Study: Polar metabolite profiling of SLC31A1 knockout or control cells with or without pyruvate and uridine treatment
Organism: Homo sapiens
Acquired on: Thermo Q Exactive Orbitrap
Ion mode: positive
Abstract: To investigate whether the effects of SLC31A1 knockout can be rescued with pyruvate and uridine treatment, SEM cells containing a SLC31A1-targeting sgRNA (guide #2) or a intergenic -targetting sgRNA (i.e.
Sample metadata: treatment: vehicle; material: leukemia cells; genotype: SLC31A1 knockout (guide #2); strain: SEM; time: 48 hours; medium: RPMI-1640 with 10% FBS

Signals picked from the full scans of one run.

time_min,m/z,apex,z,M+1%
2.65,184.170,4.7e4,-,-
2.65,219.113,4.0e4,-,-
2.68,251.102,3.5e5,1,19
2.68,206.139,5.9e4,-,-
2.68,314.180,5.8e4,-,-
2.68,154.044,5.1e4,-,-
2.68,338.097,4.8e4,-,-
2.68,537.020,4.6e4,-,-
2.70,124.063,2.9e5,-,-
2.70,212.055,1.8e5,-,-
2.70,298.096,1.6e5,-,-
2.70,136.063,1.5e5,-,-
2.70,299.086,1.4e5,-,-
2.70,475.073,1.2e5,-,-
2.70,188.055,9.0e4,-,-
2.70,265.070,8.4e4,-,-
2.70,260.185,8.1e4,-,-
2.70,197.044,7.1e4,-,-
2.70,554.104,6.0e4,-,-
2.70,309.107,5.6e4,-,-
2.70,150.063,5.3e4,-,-
2.70,162.009,4.5e4,-,-
2.70,255.206,3.8e4,-,-
2.73,355.063,1.1e5,-,-
2.73,228.086,9.9e4,-,-
2.73,227.066,6.4e4,-,-
2.73,229.070,4.8e4,-,-
2.73,235.913,4.3e4,-,-
2.73,313.175,3.7e4,-,-
2.75,128.051,8.4e4,-,-
2.75,103.955,5.2e4,-,-
2.75,478.090,4.9e4,-,-
2.75,154.050,4.3e4,-,-
2.75,125.107,3.5e4,-,-
2.78,146.980,3.5e5,-,-
2.78,196.060,1.4e5,-,-
2.78,197.092,1.4e5,-,-
2.78,74.060,9.1e4,-,-
2.78,157.170,6.8e4,-,-
2.78,90.055,6.6e4,-,-
2.78,233.914,5.6e4,-,-
2.78,376.058,5.6e4,-,-
2.78,311.185,5.5e4,-,-
2.78,182.092,5.3e4,-,-
2.78,118.050,4.7e4,-,-
2.78,131.081,4.6e4,-,-
2.78,213.123,4.5e4,-,-
2.80,134.081,2.8e5,-,-
2.80,208.154,2.1e5,-,-
2.80,278.074,1.1e5,-,-
2.80,305.302,9.9e4,-,-
2.80,86.060,7.3e4,-,-
2.80,349.109,6.5e4,-,-
2.80,160.097,5.2e4,-,-
2.80,241.071,5.1e4,-,-
2.80,227.055,5.0e4,-,-
2.80,270.097,4.9e4,-,-
2.80,274.201,4.3e4,-,-
2.83,339.081,1.0e5,-,-
2.85,273.060,2.0e5,-,-
2.85,182.165,6.9e4,-,-
2.85,216.050,6.7e4,-,-
2.85,180.065,5.5e4,-,-
2.85,116.070,5.4e4,-,-
2.85,559.995,3.9e4,-,-
2.88,104.070,3.6e5,-,-
2.88,200.055,2.5e5,-,-
2.88,268.129,1.2e5,-,-
2.88,129.102,9.7e4,-,-
2.88,278.113,9.4e4,-,-
2.88,142.123,8.6e4,-,-
2.88,524.096,7.7e4,-,-
2.88,248.077,7.2e4,-,-
2.88,145.985,5.2e4,-,-
2.88,547.059,5.2e4,-,-
2.88,396.084,4.8e4,-,-
2.88,218.081,4.4e4,-,-
2.88,171.065,4.2e4,-,-
2.88,140.090,4.0e4,-,-
2.88,246.097,4.0e4,-,-
2.90,304.299,4.0e5,-,-
2.90,168.065,3.2e5,-,-
2.90,120.065,3.0e5,-,-
2.90,498.879,2.7e5,1,24
2.90,170.117,2.5e5,-,-
2.90,271.092,1.4e5,-,-
2.90,202.180,1.2e5,-,-
2.90,188.128,1.2e5,-,-
2.90,128.070,9.4e4,-,-
2.90,170.092,9.3e4,-,-
2.90,295.091,7.3e4,-,-
2.90,141.055,7.2e4,-,-
2.90,281.112,6.4e4,-,-
2.90,187.060,5.8e4,-,-
2.90,229.082,5.3e4,-,-
2.90,114.055,5.2e4,-,-
2.90,270.103,4.7e4,-,-
2.90,184.097,4.5e4,-,-
2.90,199.071,4.1e4,-,-
2.90,399.062,3.9e4,-,-
2.93,192.087,2.4e5,-,-
2.93,141.066,1.9e5,-,-
2.93,170.045,1.7e5,-,-
2.93,340.112,1.6e5,-,-
2.93,253.082,1.4e5,-,-
2.93,185.044,9.2e4,-,-
2.93,215.139,8.2e4,-,-
2.93,942.812,5.1e4,-,-
2.93,96.044,4.5e4,-,-
2.93,141.139,4.4e4,-,-
2.95,167.092,7.2e4,-,-
2.95,644.064,6.5e4,-,-
2.95,160.060,4.4e4,-,-
2.98,472.914,7.3e4,-,-
3.00,297.107,2.4e5,1,20
3.00,198.076,1.6e5,-,-
3.00,243.112,1.5e5,-,-
3.00,184.084,1.2e5,-,-
3.00,599.055,9.2e4,-,-
3.00,314.106,8.8e4,-,-
3.00,250.093,7.0e4,-,-
3.00,193.133,5.2e4,-,-
3.00,203.062,4.1e4,-,-
3.00,152.107,3.7e4,-,-
3.03,303.070,2.3e5,-,-
3.03,218.102,2.1e5,-,-
3.03,239.102,2.0e5,-,-
3.03,194.117,1.2e5,-,-
3.03,229.154,9.1e4,-,-
3.03,243.097,7.6e4,-,-
3.03,172.116,7.2e4,-,-
3.03,444.378,6.7e4,-,-
3.03,132.102,6.6e4,-,-
3.03,193.143,5.4e4,-,-
3.03,253.128,5.3e4,-,-
3.03,270.154,4.1e4,-,-
3.03,311.185,4.1e4,-,-
3.05,468.901,3.1e5,-,-
3.05,279.058,2.3e5,-,-
3.05,167.100,1.8e5,-,-
3.05,159.076,1.1e5,-,-
3.05,267.097,9.8e4,-,-
3.05,211.071,9.4e4,-,-
3.05,140.071,8.7e4,-,-
3.05,594.040,8.3e4,-,-
3.05,84.044,7.2e4,-,-
3.05,224.055,6.9e4,-,-
3.05,97.101,6.8e4,-,-
3.05,240.086,6.5e4,-,-
3.05,268.081,6.2e4,-,-
3.05,154.086,6.0e4,-,-
3.05,97.652,6.0e4,-,-
3.05,258.097,5.2e4,-,-
3.05,667.007,5.2e4,-,-
3.05,97.076,5.0e4,-,-
3.05,206.102,4.8e4,-,-
3.05,234.097,4.6e4,-,-
3.08,910.844,3.4e5,1,37
3.08,188.092,1.9e5,-,-
3.08,548.010,1.8e5,1,22
3.08,136.087,1.4e5,-,-
3.08,327.117,9.8e4,-,-
3.08,532.015,9.7e4,-,-
3.08,294.226,3.5e4,-,-
3.10,905.889,3.8e5,1,41
3.10,255.097,9.1e4,-,-
3.10,199.108,8.2e4,-,-
3.10,900.853,7.7e4,-,-
3.10,311.087,5.1e4,-,-
3.10,482.403,3.9e4,-,-
3.13,311.073,3.8e5,-,-
3.13,162.076,3.5e5,-,-
3.13,271.044,3.2e5,1,13
3.13,156.065,2.9e5,-,-
3.13,126.055,2.5e5,-,-
3.13,894.845,2.3e5,1,51
3.13,217.070,1.5e5,-,-
3.13,158.081,8.4e4,-,-
3.13,200.092,7.6e4,-,-
3.13,111.092,6.5e4,-,-
3.13,252.109,6.4e4,-,-
3.13,469.906,6.2e4,-,-
3.13,147.076,5.9e4,-,-
3.13,287.123,5.7e4,-,-
3.13,230.102,4.9e4,-,-
3.13,263.096,4.2e4,-,-
3.15,214.071,2.5e5,-,-
3.15,208.108,1.7e5,-,-
3.15,329.097,1.0e5,-,-
3.15,422.976,6.7e4,-,-
3.15,908.888,5.7e4,-,-
3.15,245.113,4.6e4,-,-
3.15,175.148,4.5e4,-,-
3.18,185.101,3.5e5,-,-
3.18,185.099,2.9e5,-,-
3.18,523.955,1.9e5,1,24
3.18,185.158,1.4e5,-,-
3.18,119.060,1.2e5,-,-
3.18,121.039,1.0e5,-,-
3.18,185.078,8.4e4,-,-
3.18,175.090,5.5e4,-,-
3.18,216.195,4.6e4,-,-
3.18,257.113,3.8e4,-,-
3.20,302.050,1.4e5,-,-
3.20,306.081,7.4e4,-,-
3.20,142.050,7.2e4,-,-
3.20,232.118,6.7e4,-,-
3.20,278.144,6.4e4,-,-
3.20,343.129,6.0e4,-,-
3.20,138.079,6.0e4,-,-
3.20,169.061,5.9e4,-,-
3.20,347.143,5.7e4,-,-
3.20,226.118,5.0e4,-,-
3.20,239.175,4.9e4,-,-
3.20,284.039,4.2e4,-,-
3.20,205.090,3.7e4,-,-
3.22,479.944,3.0e5,1,19
3.22,846.896,2.8e5,1,42
3.22,245.065,2.4e5,-,-
3.22,234.133,1.2e5,-,-
3.22,373.122,9.2e4,-,-
3.22,327.033,7.4e4,-,-
3.22,721.501,7.1e4,-,-
3.22,381.019,6.6e4,-,-
3.22,263.069,6.4e4,-,-
3.22,346.215,3.3e4,-,-
3.25,186.089,3.9e5,-,-
3.25,120.068,2.5e5,-,-
3.25,124.039,1.1e5,-,-
3.25,270.315,1.1e5,-,-
3.25,193.078,1.0e5,-,-
3.25,213.098,9.2e4,-,-
3.25,187.060,7.9e4,-,-
3.25,382.069,7.6e4,-,-
3.25,315.088,6.9e4,-,-
3.25,135.055,6.0e4,-,-
3.25,288.070,5.8e4,-,-
3.25,385.047,5.4e4,-,-
3.25,107.060,5.3e4,-,-
3.25,445.724,4.7e4,-,-
3.25,394.287,4.1e4,-,-
3.25,124.076,4.1e4,-,-
3.27,185.085,2.8e5,-,-
3.27,211.088,1.0e5,-,-
3.27,154.073,8.7e4,-,-
3.27,134.060,7.0e4,-,-
3.27,204.123,5.1e4,-,-
3.27,187.107,3.4e4,-,-
3.30,269.046,1.4e5,-,-
3.30,235.007,1.0e5,-,-
3.30,185.160,9.8e4,-,-
3.30,412.935,9.8e4,-,-
3.30,289.065,6.7e4,-,-
3.30,375.091,4.9e4,-,-
3.30,294.115,4.0e4,-,-
3.30,277.200,3.2e4,-,-
3.32,478.952,3.2e5,-,-
3.32,359.107,3.1e5,1,21
3.32,152.070,2.7e5,-,-
3.32,131.034,1.8e5,-,-
3.32,101.071,1.7e5,-,-
3.32,323.103,1.6e5,-,-
3.32,487.004,7.4e4,-,-
3.32,185.114,4.4e4,-,-
3.32,442.911,3.9e4,-,-
3.32,115.039,3.9e4,-,-
3.32,482.403,3.8e4,-,-
3.32,247.088,3.7e4,-,-
3.32,241.118,3.6e4,-,-
3.35,449.967,1.8e5,-,-
3.35,150.055,9.7e4,-,-
3.35,165.066,8.2e4,-,-
3.35,164.055,6.6e4,-,-
3.35,115.050,3.4e4,-,-
3.35,199.097,3.4e4,-,-
3.37,377.144,9.6e4,-,-
3.37,182.066,6.4e4,-,-
3.37,252.034,4.1e4,-,-
3.37,154.086,4.0e4,-,-
3.40,95.060,1.3e5,-,-
3.40,153.066,9.6e4,-,-
3.40,196.080,4.3e4,-,-
3.42,445.944,2.3e5,-,-
3.42,269.113,1.2e5,-,-
3.42,143.154,4.5e4,-,-
3.42,146.117,4.4e4,-,-
3.42,178.035,2.8e4,-,-
3.45,256.965,4.2e4,-,-
3.45,160.060,3.8e4,-,-
3.45,248.112,3.7e4,-,-
3.45,334.076,3.1e4,-,-
3.47,185.085,1.8e5,-,-
3.47,114.074,8.0e4,-,-
3.47,877.911,4.4e4,-,-
3.47,108.068,3.0e4,-,-
3.47,139.039,2.9e4,-,-
3.50,445.951,2.1e5,-,-
3.50,187.079,5.1e4,-,-
3.50,90.108,3.8e4,-,-
3.50,403.303,3.5e4,-,-
3.50,315.088,3.3e4,-,-
3.52,171.076,1.5e5,-,-
3.52,226.074,5.0e4,-,-
3.52,229.064,4.0e4,-,-
3.52,156.102,3.0e4,-,-
3.52,99.055,2.7e4,-,-
3.54,127.086,3.4e5,-,-
3.54,446.018,7.8e4,-,-
3.54,870.938,6.0e4,-,-
3.54,274.092,4.3e4,-,-
3.54,438.377,3.2e4,-,-
3.57,231.097,3.2e5,1,14
3.57,446.002,1.4e5,-,-
3.57,315.121,5.9e4,-,-
3.57,233.085,5.4e4,-,-
3.57,203.175,3.5e4,-,-
3.57,142.086,2.7e4,-,-
3.59,344.226,3.6e4,-,-
3.62,143.081,3.1e5,-,-
3.62,229.118,9.1e4,-,-
3.62,199.027,5.7e4,-,-
3.62,248.113,3.7e4,-,-
3.62,192.138,2.9e4,-,-
3.64,241.082,2.7e4,-,-
3.67,413.993,2.1e5,-,-
3.67,411.943,1.0e5,-,-
3.67,90.108,6.9e4,-,-
3.67,428.950,6.5e4,-,-
3.67,445.729,5.9e4,-,-
3.67,230.248,4.7e4,-,-
3.67,241.150,4.2e4,-,-
3.67,118.065,3.6e4,-,-
3.67,871.936,3.5e4,-,-
3.67,368.423,3.4e4,-,-
3.67,371.313,3.3e4,-,-
3.67,285.108,3.3e4,-,-
3.69,230.066,1.8e5,-,-
3.69,133.076,1.0e5,-,-
3.69,270.060,8.1e4,-,-
3.69,154.050,7.3e4,-,-
3.69,111.493,5.5e4,-,-
3.69,319.019,3.5e4,-,-
3.69,176.070,3.2e4,-,-
3.69,175.144,3.1e4,-,-
3.69,256.081,2.7e4,-,-
3.72,89.996,2.5e5,-,-
3.72,150.112,1.6e5,-,-
3.72,158.190,5.6e4,-,-
3.72,272.087,3.8e4,-,-
3.72,450.971,3.4e4,-,-
3.72,277.200,3.3e4,-,-
3.72,157.133,2.8e4,-,-
3.74,257.058,5.8e4,-,-
3.74,345.117,5.5e4,-,-
3.74,446.232,4.8e4,-,-
3.74,182.091,3.8e4,-,-
3.74,252.107,2.8e4,-,-
3.74,431.034,2.6e4,-,-
3.77,268.104,3.4e5,1,10
3.77,179.081,1.6e5,-,-
3.77,215.066,6.5e4,-,-
3.77,264.078,3.6e4,-,-
3.79,449.980,5.8e4,-,-
3.79,265.062,5.3e4,-,-
3.79,809.582,3.8e4,-,-
3.79,845.936,2.8e4,-,-
3.79,775.595,2.8e4,-,-
3.79,108.068,2.6e4,-,-
3.81,113.071,3.5e5,-,-
3.81,112.039,5.9e4,-,-
3.81,144.175,5.2e4,-,-
3.81,256.968,5.0e4,-,-
3.81,132.102,3.5e4,-,-
3.81,197.128,3.2e4,-,-
3.81,242.284,3.2e4,-,-
3.81,107.060,2.8e4,-,-
3.84,259.081,2.9e5,-,-
3.84,215.102,2.4e5,-,-
3.84,413.967,5.1e4,-,-
3.84,142.050,4.2e4,-,-
3.84,255.207,2.8e4,-,-
3.84,155.107,2.8e4,-,-
3.86,270.097,1.4e5,-,-
3.86,341.096,1.3e5,-,-
3.86,257.088,8.8e4,-,-
3.86,446.018,7.5e4,-,-
3.86,335.005,5.3e4,-,-
3.86,257.055,3.7e4,-,-
3.86,369.109,3.2e4,-,-
3.86,100.075,2.8e4,-,-
3.89,257.065,1.5e5,-,-
3.89,215.139,2.8e4,-,-
3.91,384.293,4.0e4,-,-
3.91,502.004,3.9e4,-,-
3.91,169.086,3.0e4,-,-
3.91,115.050,2.7e4,-,-
3.94,257.184,4.9e4,-,-
3.94,229.081,3.6e4,-,-
3.94,72.044,3.1e4,-,-
3.94,140.126,2.8e4,-,-
